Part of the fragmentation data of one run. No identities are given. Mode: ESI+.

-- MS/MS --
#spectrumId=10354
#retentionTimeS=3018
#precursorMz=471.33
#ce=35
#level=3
mass,INTENSITY
162.981,228
220.243,246
221.207,498
251.575,227
292.427,269
308.218,610
309.100,770
310.380,1000
454.196,810
455.279,495

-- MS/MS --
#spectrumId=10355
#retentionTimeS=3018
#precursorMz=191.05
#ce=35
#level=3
mass,INTENSITY
95.081,39
106.946,162
109.019,59
121.242,123
133.060,146
135.023,1000
147.056,483
149.216,228
163.082,901
173.071,899

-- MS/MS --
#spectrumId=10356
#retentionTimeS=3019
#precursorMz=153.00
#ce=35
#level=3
mass,INTENSITY
55.006,100
82.923,400
93.259,87
94.907,147
107.044,657
109.127,138
110.784,81
125.041,516
134.872,1000

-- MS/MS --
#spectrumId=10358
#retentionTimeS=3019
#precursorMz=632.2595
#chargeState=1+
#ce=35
mass,INTENSITY
452.386,128
470.320,1000

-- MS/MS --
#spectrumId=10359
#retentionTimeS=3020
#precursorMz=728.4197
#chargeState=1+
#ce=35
mass,INTENSITY
281.097,51
314.147,93
404.075,51
553.336,84
554.351,1000
629.155,47
636.077,157
650.218,42
667.813,60
710.072,241

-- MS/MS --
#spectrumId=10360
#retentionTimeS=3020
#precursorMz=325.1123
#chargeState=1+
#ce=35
mass,INTENSITY
126.895,50
163.096,66
252.861,77
258.832,230
269.225,532
270.855,263
281.020,86
288.846,1000
306.999,171
315.882,94

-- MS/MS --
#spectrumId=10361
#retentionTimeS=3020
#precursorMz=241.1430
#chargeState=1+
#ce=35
mass,INTENSITY
126.945,72
137.106,46
140.987,55
149.080,41
177.114,56
178.940,113
185.091,50
197.033,807
205.102,271
223.136,1000

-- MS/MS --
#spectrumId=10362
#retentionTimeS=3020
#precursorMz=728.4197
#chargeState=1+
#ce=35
mass,INTENSITY
299.980,170
461.269,212
554.465,1000
555.185,227
568.292,95
574.554,73
582.233,85
657.672,154
694.341,146
714.386,195

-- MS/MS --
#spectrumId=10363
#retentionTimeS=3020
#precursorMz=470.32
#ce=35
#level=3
mass,INTENSITY
220.062,482
291.181,157
308.311,1000
452.251,67
453.342,177

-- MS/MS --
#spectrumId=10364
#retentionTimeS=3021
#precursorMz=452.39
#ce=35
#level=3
mass,INTENSITY
163.019,70
219.146,910
220.142,404
222.175,56
233.086,1000
234.062,32
290.396,164
291.368,531
339.388,65
382.299,55

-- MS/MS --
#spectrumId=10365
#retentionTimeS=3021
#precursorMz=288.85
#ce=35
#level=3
mass,INTENSITY
179.235,675
222.900,1000
253.186,316
271.180,662

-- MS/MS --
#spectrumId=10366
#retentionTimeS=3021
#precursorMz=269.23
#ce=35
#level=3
mass,INTENSITY
212.111,198
213.141,1000
253.334,79

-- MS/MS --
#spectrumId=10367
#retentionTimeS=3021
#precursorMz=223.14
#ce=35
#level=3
mass,INTENSITY
95.009,65
127.064,154
139.066,78
163.061,91
165.093,492
167.148,126
177.082,153
181.012,74
195.045,77
205.028,1000

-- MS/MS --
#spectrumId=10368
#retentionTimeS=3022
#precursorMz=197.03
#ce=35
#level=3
mass,INTENSITY
108.896,72
110.948,48
113.032,151
119.073,38
133.195,92
137.015,97
141.232,77
151.216,92
161.139,59
179.049,1000

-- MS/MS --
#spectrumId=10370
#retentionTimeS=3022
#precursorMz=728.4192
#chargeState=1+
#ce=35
mass,INTENSITY
332.280,119
466.340,58
485.411,77
513.998,52
553.238,169
554.330,1000
635.437,63
667.589,44
710.296,142
715.482,140

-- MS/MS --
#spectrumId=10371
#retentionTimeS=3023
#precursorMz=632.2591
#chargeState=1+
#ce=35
mass,INTENSITY
452.246,134
470.318,1000

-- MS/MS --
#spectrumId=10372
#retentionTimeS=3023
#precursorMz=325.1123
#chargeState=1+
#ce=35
mass,INTENSITY
126.907,40
199.157,35
253.023,75
258.917,160
260.719,43
268.185,391
269.206,527
271.168,256
288.865,1000
307.029,138

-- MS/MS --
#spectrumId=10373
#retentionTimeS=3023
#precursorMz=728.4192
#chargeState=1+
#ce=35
mass,INTENSITY
332.031,138
553.211,160
554.265,1000
555.452,391
567.401,76
639.143,67
694.181,222
710.675,131
711.481,91
725.774,63

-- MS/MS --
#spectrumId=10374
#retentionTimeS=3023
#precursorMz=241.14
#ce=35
mass,INTENSITY
127.030,82
137.061,110
165.108,58
177.018,46
179.068,215
184.915,50
195.198,41
197.069,1000
204.998,418
223.035,907

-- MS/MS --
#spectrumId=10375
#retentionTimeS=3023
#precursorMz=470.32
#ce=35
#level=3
mass,INTENSITY
163.058,86
220.107,894
234.159,63
237.301,45
290.266,73
291.250,126
308.307,1000
334.084,28
452.359,163
453.435,265

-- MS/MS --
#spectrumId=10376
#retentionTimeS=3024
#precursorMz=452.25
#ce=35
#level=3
mass,INTENSITY
163.151,146
201.110,23
219.190,1000
220.034,382
233.199,688
234.199,76
290.193,364
291.389,376

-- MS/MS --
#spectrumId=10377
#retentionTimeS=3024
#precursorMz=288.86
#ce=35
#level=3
mass,INTENSITY
193.123,922
228.039,1000
234.964,829
242.866,640

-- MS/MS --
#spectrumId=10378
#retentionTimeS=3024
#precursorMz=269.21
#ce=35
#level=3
mass,INTENSITY
68.485,21
150.067,141
182.981,134
211.128,57
211.963,389
213.115,1000
253.273,180
264.360,24

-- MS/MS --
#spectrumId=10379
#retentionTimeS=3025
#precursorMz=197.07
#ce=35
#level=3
mass,INTENSITY
84.823,52
112.966,73
133.078,91
136.903,83
138.946,74
141.073,59
151.060,87
161.049,172
169.158,36
178.985,1000

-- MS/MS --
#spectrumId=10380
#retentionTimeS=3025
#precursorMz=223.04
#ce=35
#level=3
mass,INTENSITY
116.519,215
127.058,276
136.944,195
158.864,144
164.993,260
177.264,410
179.231,94
181.098,191
187.159,158
205.002,1000

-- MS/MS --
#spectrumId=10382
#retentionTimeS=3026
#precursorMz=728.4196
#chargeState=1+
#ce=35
mass,INTENSITY
332.196,86
552.411,109
553.660,292
554.453,1000
636.928,92
637.849,63
668.157,90
675.099,59
710.155,65
710.971,115

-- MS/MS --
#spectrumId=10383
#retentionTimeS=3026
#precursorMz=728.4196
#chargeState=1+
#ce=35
mass,INTENSITY
336.242,207
502.343,127
518.588,83
541.552,144
548.868,71
554.263,1000
555.277,255
567.302,83
694.275,79
711.152,163

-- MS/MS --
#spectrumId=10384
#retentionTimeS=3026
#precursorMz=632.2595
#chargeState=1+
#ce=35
mass,INTENSITY
452.284,184
470.291,1000

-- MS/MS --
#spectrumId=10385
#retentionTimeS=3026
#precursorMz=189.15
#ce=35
mass,INTENSITY
124.946,49
133.008,79
135.170,51
148.942,37
152.926,1000
171.010,925
171.960,57

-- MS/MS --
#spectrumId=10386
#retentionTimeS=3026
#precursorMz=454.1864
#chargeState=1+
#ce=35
mass,INTENSITY
300.222,29
339.205,36
374.251,65
390.343,31
392.340,105
394.266,89
408.417,60
418.315,122
436.237,1000
437.334,60

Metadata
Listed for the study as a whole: food metagenome, blank sample
Mass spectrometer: LTQ-FT (Thermo Fisher Scientific)
Sample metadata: food: Honey; organism: food metagenome
Dataset: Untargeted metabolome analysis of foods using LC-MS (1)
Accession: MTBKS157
